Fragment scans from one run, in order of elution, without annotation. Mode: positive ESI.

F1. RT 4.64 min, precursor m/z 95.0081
56.9638	12
60.9555	2
75.0007	12
76.9242	3
92.9919	12
95.0071	100

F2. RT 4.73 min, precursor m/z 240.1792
58.0651	24
70.0662	30
73.0243	18
89.0564	21
98.0107	13
144.0765	28
146.9514	22
149.9238	32
152.0969	14
172.9366	36
174.0698	25
175.9321	39
176.0729	46
176.9076	29
178.8982	57
183.0079	27
186.9213	32
194.9554	47
204.9596	36
208.9093	100
222.8887	34
222.9206	73

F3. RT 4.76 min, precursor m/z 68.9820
68.9791	100
68.9950	28

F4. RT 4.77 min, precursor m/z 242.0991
88.9764	15
106.0837	17
112.0270	15
127.0935	14
139.0103	4
168.9936	25
169.0635	1
178.8773	11
181.9614	4
184.0817	3
192.9849	6
195.1154	22
206.8931	6
224.1235	7
242.1012	100

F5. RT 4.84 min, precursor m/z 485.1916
217.0810	8
226.0705	7
244.0850	99
280.0637	12
281.0581	3
281.2564	3
304.8755	4
319.1487	15
352.7942	3
356.1373	12
357.8474	3
363.9592	4
374.1469	100
386.0160	6
387.1222	4
388.7908	3
397.8820	5
404.8927	5
417.8360	3
431.2007	7
449.2116	41
450.6639	8

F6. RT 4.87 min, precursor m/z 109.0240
58.9539	15
76.9268	22
76.9937	5
79.0129	32
84.9574	19
84.9824	1
90.9790	53
91.0116	1
91.0401	10
93.0089	12
106.9552	5
109.0240	100

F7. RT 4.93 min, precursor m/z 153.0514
75.0014	14
77.0143	4
81.0181	2
84.9599	50
88.9091	13
88.9540	63
90.9894	9
91.0329	9
92.9934	29
93.0120	36
93.0396	2
95.0011	8
103.0074	13
104.9573	62
105.0119	24
107.0289	3
116.9852	21
121.0032	29
122.9691	100
136.0398	11
140.9811	2
153.0495	7

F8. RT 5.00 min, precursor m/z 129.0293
56.9399	1
56.9646	5
79.0125	5
84.9590	17
85.9778	1
87.8926	1
92.9412	10
96.9376	5
97.0055	13
100.9329	68
100.9671	5
100.9890	8
101.1167	1
101.9682	2
109.0248	6
111.0442	78
111.1142	5
111.9607	1
122.8704	2
129.0290	100

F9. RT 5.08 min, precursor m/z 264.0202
90.9768	20
90.9977	3
104.9301	12
122.0260	45
124.0419	45
132.0816	7
143.0201	15
156.0575	9
168.0324	100
168.0755	2
168.8497	3
170.0366	11
209.9114	14
213.9428	7
231.9920	41
232.0224	2
232.9173	1
245.9749	8

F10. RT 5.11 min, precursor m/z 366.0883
69.0714	2
84.0775	2
100.0718	2
110.0722	2
112.9941	2
115.0053	20
144.0769	4
152.0601	4
171.0318	13
172.0360	3
173.0474	100
195.0825	2
228.0423	2
231.9922	7
257.8495	2
259.9366	3
284.1136	2
311.9147	1
330.1737	3
330.9072	3
347.8838	3
366.0888	72

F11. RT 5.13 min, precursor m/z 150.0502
55.9353	32
84.9596	55
87.0495	9
90.9851	3
99.9604	3
103.9711	2
104.9630	68
116.9869	60
117.9713	53
117.9882	100
118.0307	2
119.9872	27
121.0029	24
122.0100	33
131.9525	22
132.0277	72
132.0722	2

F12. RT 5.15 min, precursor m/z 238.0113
58.0666	49
60.0822	35
113.9053	86
131.9577	27
134.9449	69
136.9278	45
138.9829	40
146.1140	35
153.9591	38
174.0484	45
175.9563	20
178.0733	53
182.0739	27
187.9536	47
189.9670	55
197.1650	42
198.8516	54
201.8804	59
206.0712	100
210.0159	18
220.0532	21
220.0965	90

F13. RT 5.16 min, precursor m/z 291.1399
58.9613	3
67.0519	2
145.0177	4
157.0834	100
158.0870	2
184.8924	3
184.9384	2
194.8506	2
212.8859	4
219.0548	2
222.8465	5
227.9020	3
232.1169	2
233.8964	6
241.0514	3
245.0682	3
252.8925	1
254.8432	2
254.8924	1
259.1131	39
272.9326	2
291.1405	24

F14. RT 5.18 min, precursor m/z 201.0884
75.0094	4
77.0342	4
84.9606	15
86.9663	7
96.0499	6
100.9674	3
115.0061	3
122.9528	11
122.9845	4
123.0771	9
132.9988	3
136.9308	100
137.0811	5
140.9529	5
143.0022	5
150.9929	3
165.0125	3
168.9170	5
168.9555	5
169.0010	5
191.9494	5
201.0920	9

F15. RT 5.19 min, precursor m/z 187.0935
95.0065	9
96.0810	28
97.0837	9
106.9450	27
109.0232	11
112.1034	7
124.9680	8
136.9296	32
138.9819	33
139.0116	4
142.1188	49
142.1473	5
142.1793	2
154.9400	13
156.9878	7
187.0949	100

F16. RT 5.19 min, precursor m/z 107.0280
59.0075	62
60.9350	2
74.9300	17
75.0032	100
75.0424	3
77.0159	10
77.0302	2
82.9606	10
88.9531	7
89.0155	6

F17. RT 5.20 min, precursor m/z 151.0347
70.9784	18
84.9568	15
84.9840	1
86.9552	36
88.9981	33
90.9024	4
95.0131	4
98.9731	20
100.9303	12
103.0132	100
103.0507	1
104.9556	5
105.0015	9
106.0509	3
109.0977	8
119.0107	36
133.0254	56
134.9243	4
151.0363	22

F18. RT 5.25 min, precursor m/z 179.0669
68.9849	26
74.9516	22
80.9930	23
84.9586	20
88.9682	33
100.9291	32
102.9963	33
104.9906	25
108.9782	23
114.9860	52
116.9906	33
118.9422	21
119.0077	22
121.0218	24
131.0128	100
132.9852	31
133.0060	19
134.9650	34
146.9865	44
146.9999	36
160.8713	40
160.9802	43

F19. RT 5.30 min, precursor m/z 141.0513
55.0179	28
58.9525	39
76.9265	100
76.9571	2
78.9639	55
78.9766	60
79.0131	56
90.9025	30
90.9552	2
92.9930	18
94.9565	40
108.9845	47
109.0318	28
122.9214	2
134.9370	8

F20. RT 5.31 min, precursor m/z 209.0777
56.9636	42
84.9561	17
124.0723	44
131.0594	33
138.9828	48
140.9273	9
140.9783	12
150.9674	15
155.8996	100
155.9440	8
156.9570	61
159.0015	61
160.9108	30
160.9265	11
160.9600	22
164.9458	42
169.9312	57
172.9381	49
173.0444	15
173.1774	13
176.9625	34
209.0743	44

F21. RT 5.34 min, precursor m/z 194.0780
84.9596	8
100.0431	4
131.9241	4
155.9922	1
176.0377	6
177.0306	5
177.9284	10
194.0786	100

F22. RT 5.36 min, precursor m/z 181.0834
59.0673	12
67.9725	20
72.9856	3
84.9593	100
92.9660	11
93.0106	13
106.9905	4
116.9330	34
116.9768	33
121.0091	10
123.0400	25
133.0011	14
134.9416	38
136.1343	9
149.0017	35
152.9045	13
152.9530	12
162.9217	12
163.0168	17
181.0823	56

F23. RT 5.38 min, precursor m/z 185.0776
83.9736	9
97.0638	9
106.9723	10
107.0352	10
110.9581	15
121.0030	13
122.9685	55
123.0116	9
124.9556	13
125.0702	15
127.0585	11
135.0193	20
136.9848	100
139.9275	12
141.0846	14
144.0775	11
148.9534	9
152.9747	23
153.0390	24
154.9923	8
166.9938	78
167.0475	11

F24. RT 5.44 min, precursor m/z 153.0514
72.9854	10
73.0391	18
84.9597	86
88.9520	100
88.9779	50
90.9944	27
95.0067	44
95.0327	3
104.9561	69
106.1403	6
106.9546	10
118.9309	26
120.9528	34
121.0029	23
122.9671	35
128.9072	10
135.0223	49
153.0523	27

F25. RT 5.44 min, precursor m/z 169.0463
69.0022	7
71.0462	7
74.9312	5
88.9325	6
88.9973	2
90.9003	6
103.0145	20
108.9658	3
112.9785	8
118.9187	48
118.9689	1
119.0087	100
120.9546	3
122.9400	6
123.0097	9
125.0262	4
125.0440	4
133.0229	10
136.9293	77
136.9848	2
137.0161	7
151.0208	11

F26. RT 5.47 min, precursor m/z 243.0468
69.0422	21
84.9584	100
120.9177	30
128.9437	39
134.9053	33
150.9818	22
156.0114	30
166.8836	12
169.0056	19
178.8809	35
178.9209	11
180.9128	10
180.9875	39
183.0218	29
193.8549	17
199.0494	37
206.8936	13
206.9238	20
212.1048	24
217.0596	32
224.9332	24
243.0462	74

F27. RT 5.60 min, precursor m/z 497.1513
86.0944	3
109.0928	1
136.0585	2
190.0421	1
214.9855	2
233.0687	13
277.0948	100
278.0956	3
345.0436	2
352.9239	1
392.9154	1
423.0506	1
427.8302	2
430.7896	1
465.0654	1
497.1509	12

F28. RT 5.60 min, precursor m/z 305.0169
80.9650	4
82.9798	6
84.9941	9
122.9743	10
127.0086	6
129.0214	4
150.9695	30
153.0209	4
154.0240	2
155.0033	15
168.9817	6
169.0154	48
197.0110	100
198.9895	7
215.0206	15
240.9157	5
242.9700	3
259.0144	2
261.1244	11
262.1283	3
273.0934	6
287.1263	58

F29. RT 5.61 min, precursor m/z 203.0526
68.9958	7
84.9577	24
85.0110	5
89.0329	6
94.0137	4
111.0059	38
115.0346	4
121.9866	5
122.9682	37
128.9866	5
134.9400	5
138.9603	19
139.0014	40
143.9429	3
152.9790	100
153.0160	5
157.0103	8
157.0693	7
161.9692	5
166.9943	39
170.9879	11
185.0071	7

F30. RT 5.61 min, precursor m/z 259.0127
84.9967	37
108.9931	11
124.9909	22
127.0072	17
133.9799	14
150.8668	16
150.9689	100
153.0158	14
153.0891	14
153.9750	50
155.0000	23
160.9824	49
169.0152	46
170.0229	12
187.0255	15
187.0609	24
194.8583	18
197.0106	53
198.9896	29
208.9047	26
212.8798	10
227.0882	69

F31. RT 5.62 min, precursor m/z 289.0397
57.0711	46
65.0244	20
69.0161	26
86.0982	26
101.0060	45
127.0220	55
137.0440	65
153.0041	19
155.0548	27
157.0362	29
158.0232	47
171.0095	21
181.0344	76
181.9969	29
183.0103	36
197.0308	20
199.0445	100
220.8795	23
252.8975	23
257.0954	30
270.9012	25
289.0370	24

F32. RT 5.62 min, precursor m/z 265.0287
62.9826	80
83.9642	23
86.9792	20
109.0276	36
131.0074	34
147.0040	50
152.9795	45
158.9639	27
159.0404	78
159.0855	29
164.9708	30
166.9921	53
175.0351	53
176.9812	27
185.9279	34
187.9004	38
190.9887	41
200.8047	70
201.0115	81
205.0095	100
218.9814	23
220.1502	58

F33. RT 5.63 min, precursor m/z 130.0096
56.9654	18
57.0698	100
57.9419	13
68.9983	11
70.0675	20
70.1032	2
74.0948	27
76.9792	6
78.9617	22
84.0420	3
84.9599	26
85.1034	1
88.1083	3
88.9519	8
96.9917	2
98.9734	4
99.9773	9
124.9902	7
125.0098	2
126.9677	10

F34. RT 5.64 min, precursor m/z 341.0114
84.0814	5
126.9678	15
174.8753	8
190.9061	9
198.0765	5
204.9724	10
212.0697	7
214.9589	5
228.9578	7
231.9429	9
234.9493	5
243.9500	16
244.8752	9
250.9272	20
251.0139	11
272.8627	4
276.9944	100
279.0059	7
284.8688	9
287.8220	8
302.8651	4
322.9189	7

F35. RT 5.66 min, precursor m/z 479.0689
84.9941	20
169.0164	100
197.0123	76
215.0229	54
223.0243	20
227.0585	24
241.0037	25
267.0145	30
271.9399	30
277.0899	19
281.0281	25
283.0496	19
311.0050	31
327.0745	33
345.0127	29
355.0648	31
357.0441	40
371.0330	58
398.3276	27
419.0423	29
433.4094	44
461.0403	20

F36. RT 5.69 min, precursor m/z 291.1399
84.9599	4
115.0072	2
140.0432	2
153.0168	3
159.0325	3
180.9720	4
181.0923	3
197.0108	2
199.0342	5
199.0493	7
201.0334	3
210.9882	2
216.0937	4
226.8980	5
227.0125	24
240.9145	2
244.9065	2
247.0810	4
259.1145	100
260.1122	3
276.3022	2
291.1391	37

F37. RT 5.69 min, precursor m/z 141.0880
63.9425	43
71.0500	71
76.9272	99
76.9510	8
77.0002	47
79.0112	100
82.9595	7
84.9562	24
90.9024	12
90.9811	20
91.0004	4
94.8934	5
94.9571	12
96.9263	12
96.9950	9
108.9766	22
108.9911	3
109.0638	16
122.9095	33
122.9451	79
122.9883	56
127.0663	7

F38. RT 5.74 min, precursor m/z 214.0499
50.9310	10
58.0653	100
112.9855	65
116.9272	29
120.9524	19
124.9638	60
127.9592	29
133.0997	40
134.0580	12
136.9304	16
141.0474	25
143.9629	28
147.9649	42
151.9217	22
162.9330	25
165.9333	19
177.9754	15
179.9287	16

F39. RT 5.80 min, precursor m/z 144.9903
70.9554	4
84.9602	34
85.8976	4
87.9421	10
88.9292	3
98.9874	20
99.0418	3
100.9321	4
101.9849	8
107.0283	14
112.9753	13
114.0591	5
116.0088	15
116.9477	14
116.9836	6
118.9650	6
126.9656	9
126.9911	7
127.0071	6
127.0383	29
127.0739	10
144.9897	100

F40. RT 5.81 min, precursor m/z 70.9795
50.0012	8
56.9629	15
57.0697	8
70.9792	100

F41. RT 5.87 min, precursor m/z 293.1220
56.9623	17
84.9565	14
85.0468	16
86.0975	20
136.9301	15
145.0179	40
206.8969	13
210.9742	45
220.8812	18
228.8954	21
243.0812	16
244.1624	13
245.1008	100
246.8946	14
246.9554	14
247.0850	80
256.9562	19
259.1105	15
260.8883	17
261.1212	36
274.9099	14
275.1129	44

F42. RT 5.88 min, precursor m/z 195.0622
56.9627	2
84.9604	100
88.9890	5
98.0601	17
112.9871	1
135.0431	16
163.0096	5
177.0341	15
177.0726	1
195.0611	32

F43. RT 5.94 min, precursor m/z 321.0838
145.0169	6
189.0419	100
199.0741	4
199.0901	6
214.8703	3
215.0666	6
224.8723	5
242.8765	4
244.9223	3
252.8287	4
257.0961	30
257.8759	3
268.9208	2
274.8947	4
275.0146	4
275.0804	19
284.8783	5
284.9115	5
288.9077	3
289.1230	34
302.9152	3
303.1382	38

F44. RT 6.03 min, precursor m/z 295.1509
81.0706	4
88.0209	25
134.9602	3
162.0400	100
172.9308	4
182.9948	4
212.9448	11
223.0608	3
226.9370	6
230.9560	10
232.9132	5
233.8745	3
240.8871	5
242.9195	4
244.8652	3
244.9660	5
248.9642	3
250.8688	3
258.9136	5
258.9482	7
263.0029	3
276.8752	4

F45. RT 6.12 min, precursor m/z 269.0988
84.9588	22
125.0190	23
127.0353	21
134.9413	19
140.9977	13
153.0743	19
155.1030	16
160.8964	20
165.0491	19
168.9426	17
175.8587	14
206.0477	19
208.9088	12
211.0910	27
218.9372	48
224.1869	12
232.9437	35
237.8874	26
250.9107	20
250.9472	13
251.2070	19
269.0992	100

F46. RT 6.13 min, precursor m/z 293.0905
112.9895	17
115.0041	9
125.0213	5
154.8929	7
157.0107	4
158.0836	4
159.0346	5
189.0434	29
189.0737	5
198.9137	7
203.0553	7
210.8327	4
224.9080	8
225.8899	8
227.0611	15
229.0736	7
245.0668	11
246.9613	9
247.0842	100
256.8810	4
256.9743	6
274.9355	4

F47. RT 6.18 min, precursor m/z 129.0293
56.9405	18
60.9867	11
72.9352	5
76.9952	6
78.9802	10
79.0127	15
83.0082	5
84.9595	32
85.0116	8
85.0232	7
95.0063	2
97.0032	100
97.0563	2
100.9286	6
100.9531	3
107.0692	4
109.0228	10
115.0172	4
118.9163	6

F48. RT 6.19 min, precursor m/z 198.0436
58.0624	2
84.9594	100
96.0602	8
96.0806	1
120.9539	13
122.9775	4
135.9159	7
138.9660	4
140.1443	4
147.9107	15
147.9378	2
148.0030	2
148.9468	1
150.0226	4
150.9644	10
150.9938	3
152.0369	52
167.9492	3
170.0442	2
180.1424	2
180.1751	1
198.0420	32

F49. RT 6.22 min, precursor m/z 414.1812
97.0255	1
152.0373	4
167.0017	1
187.0739	2
188.0136	19
265.1202	14
271.0295	2
300.1012	1
301.0976	100
326.1414	2
339.8561	2
345.8459	1
360.8564	2
372.7795	2

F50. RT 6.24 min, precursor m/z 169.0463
55.0177	13
81.0684	23
88.9980	13
89.9946	11
90.9468	22
101.0088	11
106.9412	7
108.9673	18
117.0325	5
118.9198	28
118.9539	10
119.0097	100
121.0104	8
122.9273	14
122.9499	11
133.0247	10
136.9306	69
136.9705	5
140.9526	5
150.9549	20
160.0600	11
164.9738	9

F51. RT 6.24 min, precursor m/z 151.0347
88.9700	5
103.0143	9
114.9840	7
118.9606	11
118.9812	13
119.0072	16
119.0274	2
122.9420	13
132.9557	12
133.0009	2
133.0260	47
133.0780	1
151.0342	100

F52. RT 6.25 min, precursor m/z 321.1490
95.0438	4
98.0363	3
111.0417	4
134.9245	6
183.0979	3
201.0721	12
201.1124	6
202.1151	16
203.0919	5
208.0946	4
217.0819	4
229.0590	4
252.8984	4
257.0977	26
271.0433	8
275.0770	7
284.8771	3
289.1234	41
290.1143	5
303.1113	4
303.1397	91
321.1512	100

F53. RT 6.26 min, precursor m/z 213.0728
55.9353	24
69.0673	42
84.9586	100
85.0425	7
90.9010	9
105.0686	14
109.0604	22
116.9288	43
118.9450	29
130.9895	6
143.0301	18
150.9558	40
152.0376	8
153.0728	7
156.9969	26
162.9378	17
163.0122	51
169.9095	9
177.0263	50
187.9773	20
198.1145	24
213.0727	19

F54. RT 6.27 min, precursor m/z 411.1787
129.1051	9
136.9309	10
156.0529	8
185.0081	60
215.0585	12
247.0103	11
265.1212	15
273.0830	7
273.8088	8
297.0302	17
297.7531	15
298.0259	9
298.0956	100
298.1444	16
302.9099	7
338.8467	8
342.9106	6
346.9439	7
354.7199	16
360.9068	6
361.0269	14
411.1745	17

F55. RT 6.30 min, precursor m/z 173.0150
76.9249	5
84.9593	6
85.0225	6
94.9617	6
95.0502	3
98.9328	3
100.9542	4
106.9543	9
110.9921	6
111.0397	4
112.9669	3
119.9187	35
122.9496	5
124.9637	20
125.0221	9
127.0038	6
127.0733	6
128.9454	6
131.0180	5
136.9306	5
154.9721	19
157.0013	100

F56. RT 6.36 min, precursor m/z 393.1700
82.0671	4
90.9749	5
166.0506	4
214.9143	3
222.9989	3
283.3521	4
305.1556	3
308.8210	4
321.8068	4
331.1533	42
332.1617	3
335.0978	3
339.1826	5
339.8747	6
347.1156	10
348.1170	5
349.1612	13
361.1214	4
374.7984	3
375.1604	41
375.7966	4
393.1714	100

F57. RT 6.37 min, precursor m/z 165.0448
56.9427	52
68.9810	38
74.9513	9
84.9572	19
86.9530	47
87.0193	12
88.9681	100
90.9438	13
100.9317	82
101.0070	46
102.9485	11
102.9680	11
103.0104	10
116.9914	12
117.0294	46
132.9029	33
133.0233	17
146.9333	11
146.9562	9
149.0110	17
162.9176	9
163.0173	13

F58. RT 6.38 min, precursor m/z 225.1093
84.9614	24
84.9943	1
94.0658	17
100.0334	4
118.9268	10
131.0066	16
160.9354	2
161.0054	12
161.0499	1
162.9786	4
178.9844	5
180.8949	5
188.9004	16
188.9310	6
189.0037	14
189.0561	1
192.9335	14
193.0816	14
193.1136	9
195.9220	2
225.1093	100

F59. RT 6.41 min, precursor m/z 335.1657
100.9916	1
145.0136	1
159.0296	3
160.0949	1
181.0822	4
184.0637	1
189.0416	5
201.0970	1
233.0684	14
243.8242	1
247.0818	3
250.9837	3
256.8499	4
259.8563	2
266.9190	1
277.0939	3
291.1049	2
303.0969	2
303.1400	100
317.0882	3
317.1155	2
335.1659	41

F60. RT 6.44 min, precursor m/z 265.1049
72.0791	81
84.9571	33
106.0473	27
114.9240	41
117.0715	32
122.0705	21
136.9315	100
144.0511	47
144.9870	30
164.9472	44
167.0696	36
174.0157	50
184.9398	38
187.0202	26
196.8916	35
201.0125	62
211.9163	24
214.9164	45
217.0738	45
218.8932	59
219.8621	32
247.0192	21

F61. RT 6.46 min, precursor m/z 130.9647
70.9779	3
84.9592	100
86.9512	4
86.9738	7
98.9850	9
114.9537	11
130.9643	61

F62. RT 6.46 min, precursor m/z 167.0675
58.9412	41
58.9815	1
84.9600	100
85.0050	2
86.9345	15
86.9477	10
88.9530	42
106.9738	14
107.0282	13
116.9925	9
119.0464	7
120.9512	29
122.9836	8
130.9617	10
135.0168	10
136.9840	55
138.9612	14
148.9978	7
149.0234	15
149.0699	2
149.1338	2
159.9933	7

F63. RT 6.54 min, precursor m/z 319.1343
55.9345	4
84.9603	6
145.0171	26
171.0686	7
188.9194	4
189.0420	12
205.0855	3
230.8695	6
233.0670	28
240.9183	5
251.8447	5
254.8973	7
255.0179	5
264.9176	5
268.9063	3
272.8861	4
282.8810	5
283.0439	4
287.0818	9
287.1100	100
300.8552	4
319.1351	57

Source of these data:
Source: Mus musculus
Mass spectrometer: 6545 Q-TOF LC/MS
Extract: chloroform-methanol-water (1:3:1)
Treatment: sham (no EV treatment)
Health: ARDS model
Material: bronchoalveolar lavage fluid
Latitude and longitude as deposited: 40.00 N, 83.02 W
Study: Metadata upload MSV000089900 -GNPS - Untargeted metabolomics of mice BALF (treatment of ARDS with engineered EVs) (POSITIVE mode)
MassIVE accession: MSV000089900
